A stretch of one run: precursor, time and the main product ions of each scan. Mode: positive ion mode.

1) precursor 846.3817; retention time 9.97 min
548.4754 | 100
600.5070 | 67
547.4718 | 59
828.7164 | 34
599.5036 | 28
549.4792 | 19
601.5118 | 12
576.5087 | 11
546.4601 | 10
829.7169 | 9
572.4744 | 9
602.5204 | 7
550.4931 | 7
574.4893 | 6
575.5007 | 5
571.4721 | 5
545.4586 | 4
263.2383 | 4

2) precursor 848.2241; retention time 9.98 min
549.4788 | 100
550.4805 | 88
830.7208 | 68
548.4741 | 66
602.5154 | 64
601.5078 | 64
600.5040 | 38
547.4687 | 22
573.4723 | 16
551.4934 | 14
577.5106 | 14
572.4764 | 12
603.5283 | 10
574.4777 | 10
599.4976 | 8
604.5273 | 7
575.5104 | 7
576.4996 | 7

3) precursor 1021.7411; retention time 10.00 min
1021.7285 | 100
195.0354 | 96
599.5030 | 17
1004.7714 | 14
933.7518 | 13
599.5153 | 12
116.9680 | 11
875.6956 | 9
1003.8140 | 8
700.5270 | 6
676.5383 | 5
1003.8422 | 4
699.5220 | 3
388.2910 | 3
675.5300 | 3
313.2745 | 3
700.5625 | 2
168.9808 | 2

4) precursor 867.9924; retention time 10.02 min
611.4678 | 100
523.4813 | 93
753.6182 | 92
850.7516 | 88
579.5222 | 81
584.5828 | 65
561.4803 | 64
263.2532 | 55
622.4919 | 50
589.4684 | 49
587.4683 | 33
285.2437 | 23

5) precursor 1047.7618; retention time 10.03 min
195.0367 | 100
1047.7588 | 67
623.5069 | 13
649.5237 | 6
625.5106 | 6
116.9687 | 5
168.9880 | 3
337.2685 | 2
196.0814 | 2

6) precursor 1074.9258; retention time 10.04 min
195.0361 | 100
1074.9260 | 73
630.6185 | 13
196.0392 | 10
116.9691 | 7
264.2674 | 4
648.6283 | 3
618.6142 | 2
632.6292 | 2
384.3812 | 2

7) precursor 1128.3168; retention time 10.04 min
1128.3185 | 100
429.0889 | 21
355.0709 | 16
281.0529 | 7
503.1031 | 6
341.0165 | 4
221.0871 | 4
415.0362 | 3
1111.2981 | 3
295.1070 | 3
369.1208 | 2
827.7783 | 2
195.0379 | 2
267.0028 | 2
207.0276 | 1
1110.9327 | 1
827.8066 | 1
828.8054 | 1

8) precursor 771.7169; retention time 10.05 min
771.7199 | 100
497.4495 | 39
498.4520 | 26
496.4431 | 24
554.5135 | 17
526.4841 | 16
553.5051 | 16
552.5112 | 14
525.4821 | 12
524.4785 | 11
582.5448 | 10
581.5359 | 8
469.4182 | 7
470.4186 | 6
495.4417 | 5
580.5209 | 5
525.5109 | 4
468.4269 | 3

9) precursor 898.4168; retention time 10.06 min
600.5065 | 100
599.5029 | 50
880.7468 | 34
602.5209 | 10
598.4908 | 8
601.5151 | 8
597.4865 | 4
862.7354 | 3
263.2367 | 3
881.7503 | 3
337.2739 | 2
264.2402 | 1
338.2771 | 1
261.2216 | 1
598.6076 | 1
245.2262 | 1

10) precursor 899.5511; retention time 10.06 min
601.5100 | 100
600.5060 | 73
602.5140 | 50
882.7530 | 39
881.7480 | 28
599.5010 | 26
603.5249 | 10
598.4899 | 6
604.5284 | 4
263.2365 | 3
864.7410 | 3
264.2400 | 2
863.7386 | 2
338.2780 | 2
597.4879 | 1
337.2726 | 1
339.2817 | 1
261.2213 | 1

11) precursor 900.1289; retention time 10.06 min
601.5098 | 100
602.5135 | 84
882.7533 | 67
600.5057 | 62
599.4993 | 21
603.5247 | 12
604.5283 | 10
864.7425 | 5
598.4897 | 5
896.9291 | 3
263.2358 | 3
264.2405 | 3
338.2773 | 2
881.7479 | 2
339.2822 | 2
265.2449 | 1
337.2740 | 1
261.2211 | 1

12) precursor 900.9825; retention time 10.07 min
602.5139 | 100
601.5110 | 88
883.7571 | 79
603.5188 | 69
600.5048 | 36
599.4979 | 13
604.5282 | 10
605.5324 | 7
865.7495 | 5
882.7566 | 5
897.9206 | 3
264.2399 | 2
575.5029 | 2
339.2837 | 2
263.2336 | 2
338.2787 | 2
598.4912 | 2
265.2457 | 2

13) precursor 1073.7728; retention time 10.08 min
195.0357 | 100
1073.7693 | 65
116.9689 | 9
901.7594 | 2

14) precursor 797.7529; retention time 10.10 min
524.4688 | 100
523.4645 | 96
497.4473 | 82
496.4463 | 75
580.5293 | 62
552.5000 | 61
579.5237 | 53
495.4354 | 49
522.4586 | 49
551.4927 | 46
498.4484 | 45
608.5658 | 31
578.5180 | 27
607.5607 | 22
550.4930 | 15
579.5568 | 12
577.5149 | 10
554.5067 | 10

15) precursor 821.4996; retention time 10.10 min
576.5062 | 100
548.4749 | 92
547.4713 | 84
524.4745 | 79
523.4711 | 79
575.5027 | 79
522.4593 | 27
521.4556 | 27
604.5375 | 24
603.5336 | 19
519.4401 | 9
520.4435 | 8
549.4865 | 6
550.4895 | 6
263.2367 | 6
804.7147 | 4
577.5175 | 4
578.5228 | 4

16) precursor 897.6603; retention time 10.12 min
576.5072 | 100
600.5071 | 96
880.7475 | 68
575.5037 | 66
599.5040 | 56
624.5070 | 32
623.5032 | 15
602.5217 | 13
598.4910 | 12
287.2370 | 8
601.5189 | 8
337.2737 | 8
313.2739 | 7
597.4874 | 7
862.7368 | 6
894.9124 | 6
269.2260 | 6
203.1794 | 5

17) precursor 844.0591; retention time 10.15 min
825.6811 | 100
262.2497 | 48
263.2535 | 45
615.4888 | 34
264.2770 | 30
826.7066 | 26
825.7294 | 26
546.4512 | 21
601.5179 | 17
587.4741 | 17
189.1082 | 13
277.2162 | 11
587.5886 | 11
586.5735 | 11
223.1478 | 7
614.6060 | 6
288.2401 | 4
261.2199 | 4

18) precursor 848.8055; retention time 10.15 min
549.4815 | 100
603.5255 | 91
551.4943 | 85
550.4907 | 85
548.4758 | 69
602.5228 | 66
575.4966 | 52
577.5099 | 39
574.4911 | 34
576.5063 | 32
547.4709 | 27
831.7360 | 27
601.5189 | 22
573.4867 | 13
846.0715 | 5
263.2355 | 5
813.7230 | 4
264.2401 | 3

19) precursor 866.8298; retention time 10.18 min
866.8317 | 100
262.2552 | 11
584.5760 | 7
264.2665 | 7
586.5966 | 4
610.5915 | 4
851.7168 | 4
612.6116 | 3
364.3530 | 2
612.5869 | 1
529.5007 | 1
864.1082 | 1
593.5083 | 1
567.5257 | 1

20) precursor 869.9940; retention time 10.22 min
855.7729 | 100
855.7451 | 66
599.5062 | 65
613.4880 | 56
589.4814 | 55
575.5090 | 50
855.7207 | 33
851.6952 | 33
837.7232 | 33
277.2273 | 32
313.2734 | 20
275.2100 | 19
577.5242 | 18
569.4642 | 18
543.4841 | 18

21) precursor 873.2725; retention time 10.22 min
575.5032 | 100
599.5035 | 63
855.7429 | 23
573.4874 | 9
601.5165 | 6
577.5186 | 5
263.2371 | 3
837.7294 | 2
313.2747 | 2
576.5073 | 1
337.2741 | 1
245.2268 | 1
261.2227 | 1

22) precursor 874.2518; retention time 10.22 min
576.5075 | 100
600.5070 | 66
575.5035 | 53
856.7474 | 33
599.5040 | 29
574.4921 | 9
602.5200 | 6
578.5224 | 5
573.4850 | 5
601.5154 | 4
577.5140 | 3
263.2362 | 3
838.7391 | 3
313.2754 | 2
871.0103 | 2
264.2408 | 2
337.2740 | 1
239.2380 | 1

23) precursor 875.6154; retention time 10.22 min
577.5098 | 100
576.5051 | 74
578.5123 | 66
601.5092 | 61
858.7508 | 47
602.5106 | 45
600.5029 | 38
575.4998 | 25
857.7463 | 10
599.5048 | 7
604.5289 | 6
579.5247 | 6
574.4965 | 5
603.5179 | 4
690.6437 | 4
580.5309 | 4
840.7441 | 4
603.5372 | 3

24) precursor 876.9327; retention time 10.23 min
578.5125 | 100
577.5093 | 92
859.7548 | 66
602.5154 | 64
579.5178 | 58
603.5162 | 58
601.5099 | 40
576.5049 | 39
600.5071 | 18
575.5005 | 13
841.7469 | 6
604.5292 | 6
858.7360 | 5
873.9791 | 5
605.5370 | 4
263.2358 | 4
264.2407 | 4
574.4915 | 4

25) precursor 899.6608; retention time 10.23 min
601.5165 | 100
602.5206 | 77
599.5020 | 73
600.5060 | 66
882.7606 | 56
881.7579 | 14
864.7518 | 7
263.2373 | 7
603.5356 | 6
604.5344 | 6
896.9344 | 4
339.2897 | 4
337.2737 | 4
265.2531 | 3
245.2265 | 3
264.2405 | 2
319.2635 | 2
340.2935 | 2

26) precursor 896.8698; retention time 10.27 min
599.5040 | 100
551.5032 | 93
623.5042 | 65
879.7431 | 47
575.5031 | 35
549.4873 | 10
311.2375 | 8
313.2742 | 8
601.5189 | 8
597.4884 | 7
881.7608 | 4
893.9279 | 4
293.2270 | 4
651.5323 | 4
577.5168 | 3
861.7319 | 3
337.2747 | 3
263.2367 | 3

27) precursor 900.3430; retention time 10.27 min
602.5217 | 100
600.5074 | 63
601.5188 | 53
882.7633 | 35
599.5036 | 32
604.5373 | 6
864.7513 | 4
603.5333 | 4
263.2369 | 3
576.5068 | 3
626.5232 | 3
896.9354 | 2
337.2744 | 2
339.2902 | 2
265.2527 | 2
575.5023 | 1
598.4919 | 1
264.2404 | 1

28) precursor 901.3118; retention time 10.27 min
603.5259 | 100
602.5224 | 91
601.5134 | 85
600.5074 | 54
883.7665 | 51
599.5031 | 17
604.5369 | 7
605.5413 | 6
865.7559 | 5
627.5269 | 3
263.2378 | 3
576.5059 | 3
264.2399 | 2
897.9420 | 2
577.5078 | 2
626.5213 | 2
339.2881 | 2
265.2521 | 2

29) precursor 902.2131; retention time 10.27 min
603.5273 | 100
602.5198 | 98
604.5302 | 77
601.5129 | 70
884.7715 | 60
600.5075 | 31
599.5026 | 7
605.5408 | 6
866.7625 | 5
606.5464 | 4
627.5297 | 3
576.5077 | 3
264.2412 | 3
263.2369 | 3
265.2489 | 3
628.5313 | 2
898.9393 | 2
577.5090 | 2

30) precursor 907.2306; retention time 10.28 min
904.7463 | 100
626.6249 | 15
262.2545 | 12
888.8562 | 9
624.5115 | 8
578.5214 | 8
602.5180 | 8
623.5035 | 7
600.5122 | 6
577.5167 | 5
311.2335 | 4
576.5139 | 4
624.6031 | 4
626.5135 | 3
625.5229 | 3
889.7443 | 3
624.5402 | 3
621.4816 | 3

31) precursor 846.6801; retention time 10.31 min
549.4872 | 100
601.5170 | 64
547.4711 | 61
573.4860 | 41
575.5012 | 33
577.5170 | 27
523.4705 | 21
551.5011 | 15
829.7274 | 12
605.5488 | 5
521.4538 | 5
265.2531 | 4
579.5305 | 4
811.7092 | 4
263.2372 | 4
661.6121 | 3
211.2050 | 3
239.2354 | 3

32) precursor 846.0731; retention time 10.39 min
827.6904 | 100
563.5053 | 45
265.2508 | 34
565.5095 | 33
537.4766 | 32
828.7621 | 30
551.5032 | 24
827.7574 | 20
589.4796 | 8

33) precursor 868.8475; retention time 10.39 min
868.8441 | 100
262.2520 | 21
612.6043 | 17
853.7250 | 3
392.3919 | 3
264.2665 | 3
630.6086 | 3
640.6197 | 1
586.4935 | 1
584.5991 | 1
612.6530 | 1
577.5417 | 1

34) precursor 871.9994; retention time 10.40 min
577.5247 | 100
574.4913 | 76
614.6185 | 50
615.5021 | 49
853.7085 | 34
263.2595 | 33
854.7424 | 25
277.2143 | 24
262.2554 | 23
615.6628 | 21
601.5345 | 21
599.5209 | 14
264.2500 | 14
264.2603 | 14
575.5281 | 7

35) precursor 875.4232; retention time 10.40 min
601.5195 | 100
575.5034 | 96
577.5192 | 90
602.5236 | 17
576.5069 | 15
578.5229 | 14
857.7587 | 11
603.5333 | 4
263.2370 | 4
858.7604 | 3
265.2525 | 3
573.4856 | 2
313.2748 | 2
239.2374 | 2
339.2889 | 2
839.7486 | 1
95.0865 | 1
245.2272 | 1

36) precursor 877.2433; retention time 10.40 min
577.5115 | 100
603.5256 | 98
576.5066 | 80
602.5223 | 79
579.5252 | 76
578.5216 | 71
575.5026 | 27
859.7654 | 22
601.5168 | 20
605.5394 | 4
604.5363 | 4
841.7539 | 3
265.2512 | 3
263.2358 | 3
874.0037 | 3
264.2392 | 2
314.2775 | 2
266.2568 | 2

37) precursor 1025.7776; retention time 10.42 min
195.0351 | 100
1025.7783 | 51
603.5203 | 11
116.9682 | 9
955.7554 | 3
905.7571 | 3

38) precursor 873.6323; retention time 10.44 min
575.5021 | 100
576.5055 | 93
600.5072 | 72
601.5207 | 43
856.7494 | 40
599.5031 | 32
577.5169 | 32
602.5238 | 12
574.5005 | 11
857.7490 | 8
552.5048 | 8
855.7457 | 7
313.2752 | 6
551.5018 | 5
688.6321 | 4
573.5140 | 4
578.5080 | 4
263.2362 | 4

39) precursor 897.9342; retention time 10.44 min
600.5082 | 100
599.5040 | 54
880.7478 | 42
615.4944 | 30
601.5165 | 13
603.5360 | 13
576.5049 | 12
879.7327 | 8
613.4792 | 8
617.5109 | 7
551.5012 | 7
602.5238 | 7
614.6149 | 6
550.4879 | 6
552.5106 | 6
575.5110 | 5
598.4883 | 5
264.2619 | 4

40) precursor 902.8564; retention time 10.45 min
603.5255 | 100
602.5206 | 93
604.5367 | 83
605.5396 | 75
601.5135 | 66
885.7803 | 59
600.5064 | 38
599.5026 | 12
867.7709 | 8
899.9441 | 6
263.2369 | 5
265.2512 | 4
884.7770 | 4
264.2403 | 4
629.5416 | 4
339.2885 | 3
340.2924 | 3
607.5532 | 3

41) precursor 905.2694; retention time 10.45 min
604.5312 | 100
605.5363 | 99
603.5242 | 75
602.5180 | 54
606.5435 | 52
607.5475 | 38
601.5131 | 30
887.7887 | 29
600.5056 | 14
902.8061 | 6
599.5010 | 4
265.2513 | 4
869.7706 | 4
264.2396 | 4
885.7821 | 3
263.2362 | 3
266.2563 | 3
339.2863 | 2

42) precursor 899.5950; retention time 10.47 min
602.5219 | 100
601.5195 | 72
600.5068 | 59
882.7634 | 47
599.5026 | 44
552.5081 | 16
603.5366 | 16
626.5225 | 14
551.5044 | 13
578.5228 | 13
883.7754 | 11
577.5196 | 8
625.5247 | 7
881.7587 | 6
604.5393 | 4
896.9280 | 3
263.2400 | 2
339.2904 | 2

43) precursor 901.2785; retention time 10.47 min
601.5178 | 100
603.5330 | 95
599.5021 | 68
883.7747 | 35
627.5336 | 11
263.2367 | 7
605.5471 | 7
865.7653 | 6
577.5187 | 5
265.2524 | 5
339.2891 | 5
551.5022 | 3
897.9451 | 3
575.5034 | 3
337.2734 | 3
602.5615 | 3
245.2259 | 2
341.3047 | 2

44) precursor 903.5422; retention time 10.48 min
603.5281 | 100
605.5412 | 79
604.5369 | 75
602.5222 | 63
601.5143 | 51
885.7808 | 26
600.5076 | 21
606.5443 | 21
886.7858 | 14
599.5017 | 14
629.5468 | 4
263.2369 | 4
265.2498 | 3
867.7740 | 3
339.2869 | 3
628.5394 | 3
627.5314 | 2
607.5551 | 2

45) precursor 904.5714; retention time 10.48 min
605.5395 | 100
604.5324 | 95
603.5244 | 79
606.5438 | 76
602.5188 | 47
887.7877 | 26
607.5480 | 25
601.5090 | 25
886.7847 | 19
600.5087 | 10
869.7704 | 5
630.5451 | 5
629.5461 | 4
579.5266 | 3
265.2494 | 3
263.2356 | 2
868.7720 | 2
577.5121 | 2

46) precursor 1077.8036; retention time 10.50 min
195.0358 | 100
1077.8053 | 68
116.9677 | 7

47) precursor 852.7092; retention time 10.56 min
579.5261 | 100
578.5230 | 93
552.5078 | 46
553.5098 | 45
577.5197 | 26
551.5021 | 21
550.4918 | 6
607.5550 | 5
606.5522 | 4
835.7646 | 2
549.4901 | 2
239.2359 | 1
850.1078 | 1
580.5358 | 1
265.2538 | 1
581.5492 | 1

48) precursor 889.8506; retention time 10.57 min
603.5325 | 100
577.5162 | 99
590.5234 | 73
602.5220 | 68
579.5307 | 67
575.5007 | 67
592.5383 | 67
591.5338 | 32
589.5192 | 31
616.5392 | 29
576.5057 | 26
578.5381 | 24
601.5233 | 23
265.2524 | 21
871.8717 | 19
872.7811 | 16
605.5432 | 16
239.2375 | 13

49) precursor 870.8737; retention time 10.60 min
870.8636 | 100
264.2685 | 17
614.6252 | 14
599.4992 | 4
614.4812 | 3
573.4949 | 3
392.3933 | 2
601.5256 | 2
588.4746 | 2
853.7864 | 1
590.4713 | 1
586.5941 | 1
852.7316 | 1
577.5172 | 1
603.5353 | 1
589.4845 | 1
853.7020 | 1
685.6121 | 1

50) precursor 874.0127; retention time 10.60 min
576.5055 | 100
575.5052 | 71
600.5070 | 46
856.7490 | 26
599.5049 | 24
574.4889 | 16
617.5106 | 13
591.5138 | 12
602.5192 | 10
838.7437 | 8
616.4872 | 7
576.5417 | 6
688.6368 | 5
871.0316 | 4
263.2396 | 4
614.6201 | 4
445.3780 | 4
602.5402 | 4

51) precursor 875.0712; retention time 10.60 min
601.5192 | 100
575.5029 | 94
577.5190 | 89
857.7603 | 12
603.5361 | 6
263.2369 | 3
265.2523 | 2
573.4875 | 2
313.2737 | 2
576.5018 | 2
339.2900 | 1
579.5320 | 1
239.2367 | 1
839.7457 | 1
872.0000 | 1
575.7056 | 1

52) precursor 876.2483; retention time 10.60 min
577.5198 | 100
603.5355 | 87
575.5045 | 75
579.5356 | 48
576.5042 | 31
602.5202 | 28
578.5219 | 26
601.5181 | 18
859.7825 | 8
604.5369 | 6
858.7900 | 5
265.2518 | 5
605.5550 | 4
576.7123 | 4
263.2389 | 4
313.2750 | 4
579.9905 | 3
631.5601 | 3

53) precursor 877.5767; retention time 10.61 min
604.5383 | 100
578.5226 | 97
577.5194 | 83
603.5349 | 79
576.5076 | 47
575.5037 | 42
580.5381 | 39
579.5344 | 35
860.7795 | 5
265.2525 | 3
606.5529 | 2
263.2369 | 2
875.0276 | 2
239.2372 | 2
605.5486 | 2
859.7761 | 2
313.2741 | 1
95.0867 | 1

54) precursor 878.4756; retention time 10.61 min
604.5390 | 100
578.5228 | 98
577.5175 | 60
576.5071 | 51
603.5346 | 46
579.5297 | 44
580.5380 | 43
605.5416 | 30
575.5024 | 26
581.5406 | 10
860.7785 | 3
263.2376 | 3
265.2526 | 3
606.5554 | 2
861.7853 | 2
239.2385 | 2
602.6276 | 1
266.2563 | 1

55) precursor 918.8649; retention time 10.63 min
603.5329 | 100
601.5167 | 77
605.5466 | 77
629.5502 | 28
575.5024 | 23
604.5784 | 19
265.2531 | 18
619.5380 | 15
885.7881 | 14
339.2892 | 14
577.5170 | 13
59.0637 | 13
341.3047 | 10
263.2375 | 10
247.2417 | 9
902.8189 | 8
267.2695 | 7
604.9411 | 7

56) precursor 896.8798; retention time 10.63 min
896.8791 | 100
612.6080 | 12
599.5035 | 12
262.2529 | 12
264.2671 | 6
614.6215 | 6
879.7380 | 4
614.5090 | 2
601.5158 | 2
640.6342 | 1
615.5043 | 1
392.3862 | 1
602.5269 | 1
894.0217 | 1
616.5007 | 1
592.5496 | 1
575.5034 | 1
597.4886 | 1

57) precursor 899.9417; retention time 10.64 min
602.5201 | 100
600.5067 | 62
601.5169 | 54
882.7637 | 43
599.5031 | 34
617.5101 | 6
626.5206 | 6
603.5423 | 5
614.6259 | 5
604.5390 | 5
578.5190 | 5
864.7496 | 5
605.5492 | 3
615.4905 | 3
896.9201 | 3
881.7010 | 3
615.6164 | 3
263.2400 | 3

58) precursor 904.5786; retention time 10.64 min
604.5381 | 100
603.5320 | 65
605.5444 | 60
602.5226 | 57
606.5534 | 52
601.5190 | 25
607.5567 | 19
886.7939 | 7
887.7960 | 7
630.5531 | 3
265.2521 | 3
576.5065 | 2
263.2367 | 2
631.5578 | 1
264.2398 | 1
577.5134 | 1
266.2556 | 1
341.3041 | 1

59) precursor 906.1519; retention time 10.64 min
605.5408 | 100
606.5458 | 99
604.5332 | 93
603.5269 | 71
607.5562 | 53
608.5590 | 42
602.5219 | 34
888.8004 | 21
601.5184 | 7
902.9474 | 5
631.5557 | 4
632.5599 | 4
870.7903 | 3
265.2492 | 3
577.5098 | 2
578.5157 | 2
266.2555 | 2
576.5059 | 2

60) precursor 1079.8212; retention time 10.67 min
195.0353 | 100
1079.8196 | 58
116.9678 | 8
651.5308 | 1
134.9786 | 1

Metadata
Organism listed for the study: Homo sapiens/Rattus norvegicus
Run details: method: QTOF positive mode
Project: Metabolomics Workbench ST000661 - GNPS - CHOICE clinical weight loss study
